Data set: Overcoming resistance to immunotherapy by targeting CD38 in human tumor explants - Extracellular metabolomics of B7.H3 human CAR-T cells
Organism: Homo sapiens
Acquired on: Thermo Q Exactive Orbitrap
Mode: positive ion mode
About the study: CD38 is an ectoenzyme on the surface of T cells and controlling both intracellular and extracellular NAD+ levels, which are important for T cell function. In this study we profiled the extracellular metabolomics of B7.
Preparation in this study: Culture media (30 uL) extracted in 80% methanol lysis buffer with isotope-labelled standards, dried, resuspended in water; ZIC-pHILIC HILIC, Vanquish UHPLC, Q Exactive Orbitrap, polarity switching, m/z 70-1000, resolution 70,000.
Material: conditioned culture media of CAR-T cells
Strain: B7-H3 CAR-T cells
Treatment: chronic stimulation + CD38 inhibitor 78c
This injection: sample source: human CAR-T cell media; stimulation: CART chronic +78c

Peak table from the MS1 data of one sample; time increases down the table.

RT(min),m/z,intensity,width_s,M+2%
3.18,248.113,8.3e5,16,-
3.18,267.098,5.2e5,20,-
3.18,377.045,5.0e5,14,-
3.18,179.074,3.9e5,21,-
3.18,288.108,3.7e5,15,-
3.18,261.022,3.4e5,16,-
3.20,297.108,1.0e6,28,-
3.20,205.097,5.6e5,16,-
3.20,218.083,5.2e5,12,-
3.20,393.019,4.3e5,9,-
3.20,184.084,3.6e5,17,-
3.20,218.102,3.6e5,22,-
3.20,303.145,3.6e5,29,-
3.22,140.082,3.5e6,15,-
3.22,168.066,2.5e6,14,-
3.22,144.982,1.4e6,30,-
3.22,216.087,8.8e5,18,-
3.22,146.980,7.2e5,38,-
3.22,528.202,6.2e5,34,-
3.22,299.069,5.9e5,17,-
3.22,241.118,5.7e5,52,-
3.22,130.050,5.5e5,49,-
3.22,132.066,5.0e5,41,-
3.22,160.087,4.2e5,10,-
3.23,245.113,2.3e6,16,-
3.23,399.027,1.0e6,16,-
3.23,150.055,9.1e5,12,-
3.23,355.086,8.7e5,15,-
3.23,230.102,8.5e5,24,-
3.23,253.082,7.4e5,15,-
3.23,238.107,7.3e5,18,-
3.23,250.093,6.9e5,13,-
3.23,171.149,6.8e5,31,-
3.23,148.087,6.1e5,16,-
3.23,172.097,6.0e5,34,-
3.23,296.060,5.6e5,10,-
3.23,355.082,5.3e5,15,-
3.23,340.114,4.3e5,27,-
3.23,199.054,4.1e5,23,-
3.25,313.103,2.3e6,14,-
3.25,126.066,1.8e6,15,-
3.25,234.097,1.2e6,24,-
3.25,270.155,7.1e5,29,-
3.25,199.108,7.0e5,54,-
3.25,162.076,6.9e5,22,-
3.25,218.066,6.9e5,14,-
3.25,198.076,6.7e5,30,-
3.25,235.060,6.7e5,12,-
3.25,244.154,6.5e5,23,-
3.25,322.139,5.8e5,17,-
3.25,206.048,5.6e5,14,-
3.25,196.108,5.5e5,28,-
3.25,338.342,3.8e5,88,-
3.25,224.103,3.8e5,54,-
3.25,319.129,3.5e5,18,-
3.25,284.113,3.3e5,16,-
3.27,290.102,1.1e6,23,-
3.27,216.050,8.2e5,12,-
3.27,302.123,6.1e5,20,-
3.27,256.129,5.4e5,23,-
3.27,194.085,5.1e5,28,-
3.27,223.108,4.0e5,23,-
3.27,276.144,3.9e5,32,-
3.29,254.113,4.5e5,27,-
3.31,197.103,1.3e6,15,-
3.31,172.060,1.2e6,17,-
3.31,253.128,1.1e6,24,-
3.31,266.139,9.5e5,20,-
3.31,450.170,4.6e5,27,-
3.33,357.087,6.3e5,12,-
3.35,266.102,1.4e6,22,-
3.35,280.129,9.9e5,25,-
3.37,259.129,2.7e6,22,-
3.37,140.071,1.3e6,14,-
3.37,246.134,8.7e5,20,-
3.37,214.119,3.2e5,27,-
3.39,142.050,3.1e6,14,-
3.39,88.076,2.6e6,20,-
3.39,152.047,5.3e5,130,-
3.39,212.056,3.6e5,17,-
3.39,166.050,3.4e5,58,-
3.39,240.087,3.3e5,21,-
3.41,187.108,1.6e6,15,-
3.41,216.069,8.8e5,23,-
3.41,255.097,7.8e5,19,-
3.41,194.093,7.0e5,27,-
3.41,288.119,5.3e5,16,-
3.41,185.056,4.4e5,13,-
3.43,272.060,1.5e6,12,-
3.43,158.118,9.6e5,30,-
3.43,245.150,7.1e5,23,-
3.43,265.118,5.7e5,22,-
3.43,217.071,5.3e5,15,-
3.43,297.144,3.2e5,23,-
3.45,326.125,2.0e6,8,-
3.45,234.079,8.6e5,29,-
3.45,170.045,7.2e5,20,-
3.45,195.059,6.6e5,23,-
3.45,301.103,6.6e5,34,-
3.45,269.113,6.5e5,46,-
3.45,430.099,5.5e5,7,-
3.45,185.086,5.3e5,17,-
3.45,120.056,5.1e5,10,-
3.45,277.016,4.6e5,13,-
3.47,176.071,2.4e6,6,-
3.47,165.066,9.9e5,27,-
3.47,325.129,6.0e5,7,-
3.47,233.092,5.7e5,23,-
3.47,254.063,5.6e5,12,-
3.47,239.066,5.0e5,20,-
3.47,154.086,4.8e5,37,-
3.47,205.126,4.4e5,26,-
3.47,309.099,3.8e5,6,-
3.47,271.064,3.7e5,10,-
3.47,255.034,3.5e5,13,-
3.47,429.103,3.4e5,7,-
3.49,128.084,2.6e6,6,-
3.49,343.131,2.0e6,12,-
3.49,186.090,7.1e5,20,-
3.49,127.078,6.0e5,17,-
3.49,342.134,4.8e5,9,-
3.49,327.098,4.2e5,21,-
3.51,221.103,1.5e6,15,-
3.51,127.080,1.1e6,14,-
3.51,285.125,1.0e6,12,-
3.51,258.097,8.6e5,19,-
3.51,120.068,5.7e5,16,-
3.51,127.103,5.3e5,5,-
3.53,127.070,6.8e5,13,-
3.53,201.123,4.8e5,17,-
3.53,184.133,4.0e5,16,-
3.54,144.066,1.0e6,20,-
3.54,154.061,9.9e5,19,-
3.54,274.092,6.7e5,29,-
3.54,185.101,6.5e5,13,-
3.54,150.066,6.0e5,15,-
3.54,145.072,5.5e5,3,-
3.54,205.064,5.5e5,20,-
3.54,150.103,5.3e5,23,-
3.54,96.068,3.2e5,21,-
3.56,242.113,3.2e6,31,-
3.56,222.097,3.1e6,14,-
3.56,201.087,2.4e6,15,-
3.56,137.046,2.4e6,15,-
3.56,289.103,1.7e6,16,-
3.56,111.055,1.6e6,8,-
3.56,268.118,1.3e6,22,-
3.56,171.093,1.2e6,17,-
3.56,121.076,8.4e5,22,-
3.56,286.103,5.2e5,17,-
3.56,74.096,4.5e5,63,-
3.56,139.039,3.6e5,36,-
3.56,187.080,3.5e5,38,-
3.58,110.073,3.9e5,16,-
3.58,305.085,3.9e5,19,-
3.60,127.050,9.8e5,9,-
3.60,248.076,3.6e5,19,-
3.62,127.083,3.1e6,12,-
3.62,377.145,2.4e6,21,-
3.62,127.093,1.6e6,16,-
3.62,146.027,1.1e6,21,-
3.62,188.092,6.9e5,20,-
3.62,200.103,6.8e5,30,-
3.64,124.076,2.3e6,5,-
3.64,151.061,2.3e6,6,-
3.64,245.065,1.7e6,12,-
3.64,176.071,1.0e6,8,-
3.64,128.954,8.0e5,65,-
3.64,120.044,6.6e5,14,-
3.64,127.096,6.5e5,14,-
3.64,203.074,6.0e5,17,-
3.64,127.103,4.9e5,13,-
3.64,268.081,4.7e5,24,-
3.64,227.055,4.5e5,24,-
3.64,224.053,4.4e5,8,-
3.64,251.055,4.0e5,15,-
3.66,145.072,2.4e6,7,-
3.66,187.060,2.3e6,15,-
3.66,182.045,1.2e6,9,-
3.66,169.050,8.8e5,14,-
3.66,127.124,8.6e5,13,-
3.66,138.019,7.1e5,10,-
3.66,142.086,6.0e5,21,-
3.66,138.066,5.7e5,17,-
3.66,204.066,4.9e5,24,-
3.66,127.098,4.3e5,19,-
3.66,114.068,4.2e5,10,-
3.66,170.097,3.8e5,19,-
3.68,229.118,2.0e6,21,-
3.68,86.060,1.5e6,15,-
3.68,136.087,1.3e6,16,-
3.68,285.108,1.0e6,23,-
3.68,139.050,9.8e5,20,-
3.68,384.129,9.7e5,35,-
3.68,378.149,6.1e5,21,-
3.68,111.092,5.3e5,12,-
3.68,73.040,5.2e5,13,-
3.68,102.066,5.0e5,13,-
3.68,215.054,3.6e5,10,-
3.70,274.055,3.3e6,16,-
3.70,170.087,2.3e6,16,-
3.70,195.081,1.1e6,16,-
3.70,121.040,1.0e6,17,-
3.70,273.058,9.4e5,16,-
3.70,362.152,8.2e5,10,-
3.70,152.065,5.3e5,9,-
3.70,152.064,5.2e5,6,-
3.70,271.075,3.4e5,19,-
3.72,157.097,1.5e6,17,-
3.72,118.065,6.2e5,21,-
3.72,193.097,4.1e5,19,-
3.74,346.144,1.6e6,13,-
3.74,118.123,1.1e6,16,-
3.74,116.045,8.9e5,14,-
3.74,124.039,8.8e5,9,-
3.74,198.087,6.1e5,20,-
3.74,106.065,4.8e5,15,-
3.74,285.087,3.5e5,35,-
3.74,128.093,3.3e5,8,-
3.76,235.069,7.1e5,12,-
3.76,376.142,3.9e5,26,-
3.78,111.055,3.0e6,15,-
3.78,195.077,2.6e6,30,-
3.78,283.104,1.0e6,23,-
3.78,312.130,8.7e5,20,-
3.78,307.097,8.1e5,10,-
3.78,197.081,3.7e5,14,-
3.78,235.008,3.5e5,9,-
3.78,113.023,3.5e5,26,-
3.80,308.093,3.2e6,10,-
3.80,170.089,2.9e6,15,-
3.80,101.071,1.3e6,10,-
3.80,99.055,1.2e6,13,-
3.80,98.071,1.0e6,9,-
3.80,162.055,9.0e5,14,-
3.80,73.076,8.6e5,9,-
3.80,170.057,4.1e5,16,-
3.80,137.082,3.8e5,7,-
3.80,247.144,3.7e5,16,-
3.82,131.034,2.3e6,12,-
3.82,209.102,9.4e5,31,-
3.82,151.080,5.2e5,27,-
3.82,434.137,4.9e5,16,-
3.82,170.142,4.9e5,13,-
3.82,122.060,4.2e5,15,-
3.82,170.099,4.2e5,7,-
3.84,231.098,2.3e6,35,-
3.84,249.123,1.8e6,22,-
3.84,153.066,1.3e6,48,-
3.84,238.107,4.3e5,20,-
3.85,127.050,2.7e6,16,-
3.85,170.091,1.9e6,21,-
3.85,124.039,8.7e5,16,-
3.85,75.055,6.1e5,13,-
3.85,112.112,5.8e5,57,-
3.85,242.284,4.0e5,39,-
3.87,286.092,1.3e6,14,-
3.87,230.139,4.0e5,28,-
3.89,244.129,1.5e6,24,-
3.89,216.087,1.2e6,21,-
3.89,196.064,9.8e5,20,-
3.89,197.056,8.1e5,14,-
3.89,266.066,5.5e5,21,-
3.91,186.076,2.8e6,19,-
3.91,155.045,7.7e5,31,-
3.91,188.128,6.0e5,48,-
3.91,220.082,4.6e5,14,-
3.93,343.064,1.4e6,21,-
3.93,381.155,1.1e6,43,-
3.93,144.102,9.1e5,29,-
3.93,310.113,7.9e5,14,-
3.93,365.096,3.6e5,19,-
3.95,74.060,2.1e6,6,-
3.95,116.071,1.1e6,30,-
3.95,179.082,3.8e5,20,-
3.97,137.046,1.9e6,5,-
3.97,410.138,6.4e5,36,-
3.97,214.155,5.6e5,24,-
3.99,175.083,8.3e5,12,-
3.99,222.080,4.4e5,25,-
3.99,335.133,3.6e5,29,-
4.01,215.066,3.5e6,23,-
4.01,104.071,3.4e6,17,-
4.01,343.113,2.3e6,23,-
4.01,197.129,2.1e6,19,-
4.01,196.060,1.9e6,22,-
4.01,134.060,1.5e6,5,-
4.01,217.082,9.1e5,22,-
4.01,186.113,6.6e5,12,-
4.01,197.064,6.5e5,16,-
4.01,198.057,6.3e5,16,-
4.01,287.124,5.4e5,19,-
4.01,216.106,5.4e5,36,-
4.01,187.225,5.2e5,132,-
4.01,155.107,5.1e5,47,-
4.01,295.032,3.5e5,25,-
4.01,185.038,3.4e5,23,-
4.01,168.085,3.3e5,32,-
4.01,272.076,3.3e5,14,-
4.03,158.081,1.0e6,39,-
4.03,296.124,9.9e5,31,-
4.03,297.054,9.0e5,21,-
4.03,243.061,5.0e5,27,-
4.03,257.062,4.0e5,28,-
4.03,210.087,3.7e5,38,-
4.03,251.114,3.4e5,20,-
4.05,291.116,4.2e5,16,-
4.05,250.038,3.8e5,16,-
4.05,180.076,3.6e5,15,-
4.05,180.102,3.4e5,10,-
4.07,172.068,1.5e6,17,-
4.07,280.062,9.4e5,25,-
4.07,490.176,8.0e5,52,-
4.07,172.000,4.1e5,17,-
4.09,229.082,1.7e6,18,-
4.09,338.105,1.2e6,31,-
4.11,190.107,2.6e6,46,-
4.11,230.066,1.4e6,17,-
4.11,173.058,8.9e5,17,-
4.11,140.071,5.8e5,38,-
4.11,194.085,5.1e5,43,-
4.11,260.076,4.0e5,33,-
4.12,252.108,3.4e6,18,-
4.12,113.071,2.8e6,5,-
4.12,137.082,2.3e6,6,-
4.12,110.071,2.3e6,5,-
4.12,154.098,2.2e6,6,-
4.12,126.066,1.9e6,5,-
4.12,179.093,1.9e6,9,-
4.12,115.087,1.9e6,5,-
4.12,167.093,1.7e6,6,-
4.12,122.071,1.7e6,5,-
4.12,156.077,1.6e6,5,-
4.12,128.082,1.5e6,5,-
4.12,136.087,1.5e6,5,-
4.12,213.098,1.4e6,40,-
4.12,152.082,1.4e6,5,-
4.12,125.082,1.3e6,5,-
4.12,226.119,1.2e6,31,-
4.12,99.055,1.1e6,5,-
4.12,184.108,1.1e6,5,-
4.12,193.108,1.1e6,6,-
4.12,168.113,1.1e6,7,-
4.12,158.092,1.1e6,5,-
4.12,138.066,1.0e6,5,-
4.12,114.055,1.0e6,29,-
4.12,114.066,9.8e5,5,-
4.12,138.103,9.6e5,6,-
4.12,357.088,8.6e5,30,-
4.12,206.103,8.4e5,6,-
4.12,180.078,8.3e5,18,-
4.12,149.082,7.8e5,6,-
4.12,100.076,7.6e5,28,-
4.12,168.077,7.6e5,6,-
4.12,301.041,7.2e5,27,-
4.12,165.114,7.1e5,6,-
4.12,402.126,6.9e5,28,-
4.12,172.070,6.9e5,20,-
4.12,75.055,6.6e5,5,-
4.12,164.082,6.6e5,7,-
4.12,141.102,6.3e5,13,-
4.12,151.087,5.7e5,29,-
4.12,195.124,5.4e5,5,-
4.12,176.092,5.4e5,5,-
4.12,148.087,5.4e5,12,-
4.12,218.103,5.2e5,24,-
4.12,196.108,5.2e5,6,-
4.12,129.066,5.2e5,29,-
4.12,152.093,4.5e5,6,-
4.12,241.082,4.1e5,32,-
4.12,145.072,3.9e5,15,-
4.12,239.066,3.9e5,15,-
4.12,264.144,3.4e5,31,-
4.12,100.039,3.4e5,15,-
4.12,176.071,3.2e5,21,-
4.14,180.095,8.7e5,25,-
4.14,140.107,7.3e5,17,-
4.14,444.142,4.1e5,15,-
4.14,190.071,3.4e5,27,-
4.16,254.064,8.6e5,16,-
4.16,257.059,8.3e5,28,-
4.18,120.066,1.9e6,33,-
4.18,228.087,1.2e6,33,-
4.18,194.081,8.3e5,25,-
4.18,181.084,5.1e5,21,-
4.18,283.064,3.4e5,31,-
4.20,214.091,1.0e6,42,-
4.20,224.012,9.9e5,25,-
4.20,206.083,6.6e5,28,-
4.20,160.097,5.1e5,30,-
4.20,161.056,3.2e5,16,-
4.22,481.212,2.2e6,33,-
4.22,162.076,1.9e6,31,-
4.22,257.128,7.8e5,37,-
4.22,217.104,7.0e5,17,-
4.22,271.112,4.7e5,17,-
4.22,340.114,4.2e5,37,-
4.24,258.108,2.5e6,15,-
4.24,114.091,2.2e6,38,-
4.24,132.102,1.4e6,81,-
